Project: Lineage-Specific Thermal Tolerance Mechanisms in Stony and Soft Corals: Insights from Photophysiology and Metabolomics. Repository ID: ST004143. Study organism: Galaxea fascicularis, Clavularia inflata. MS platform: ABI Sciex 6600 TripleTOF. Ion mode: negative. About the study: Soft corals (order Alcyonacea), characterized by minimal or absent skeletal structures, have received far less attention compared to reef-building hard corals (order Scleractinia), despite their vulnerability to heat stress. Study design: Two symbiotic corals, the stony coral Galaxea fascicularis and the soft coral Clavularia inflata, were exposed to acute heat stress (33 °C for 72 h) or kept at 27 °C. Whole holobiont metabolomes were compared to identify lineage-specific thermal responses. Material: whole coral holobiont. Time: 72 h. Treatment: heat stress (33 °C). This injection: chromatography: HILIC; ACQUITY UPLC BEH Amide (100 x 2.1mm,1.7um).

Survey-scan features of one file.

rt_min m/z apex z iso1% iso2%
0.41 309.174 3.7e7 - - -
0.41 489.362 3.6e7 1 30 -
0.41 575.436 2.2e7 1 36 -
0.41 353.201 2.1e7 - - -
0.41 293.170 2.0e7 - - -
0.41 291.164 1.9e7 2 23 -
0.41 461.331 1.7e7 - - -
0.41 505.394 1.6e7 1 31 -
0.41 264.140 1.6e7 2 38 -
0.41 325.130 1.6e7 - - -
0.41 585.351 1.2e7 - - -
0.41 463.289 1.1e7 - - -
0.41 489.305 1.1e7 - - -
0.41 505.300 9.7e6 - - -
0.42 284.156 5.0e8 2 32 -
0.42 270.140 1.3e8 2 29 -
0.42 216.981 8.5e7 1 8 6
0.42 285.154 4.2e7 2 35 -
0.42 209.085 4.0e7 - - -
0.42 250.125 3.0e7 2 23 -
0.42 457.336 2.0e7 - - -
0.42 96.960 1.5e7 - - -
0.42 569.319 1.3e7 1 38 -
0.42 137.024 1.1e7 - - -
0.43 277.148 3.2e9 2 30 -
0.43 126.905 1.1e9 - - -
0.43 278.146 2.1e8 2 39 -
0.43 380.714 1.7e8 - - -
0.43 555.304 9.1e7 1 36 -
0.43 577.286 3.4e7 1 33 -
0.43 196.843 9.9e6 - - -
0.44 325.184 4.8e8 1 19 4
0.44 339.200 2.8e8 1 20 3
0.44 417.211 1.5e7 - - -
0.44 247.072 1.5e7 - - -
0.44 120.009 1.4e7 - - -
0.44 617.446 1.3e7 1 28 -
0.44 622.233 1.3e7 - - -
0.44 605.446 1.3e7 1 32 -
0.44 236.109 1.3e7 - - -
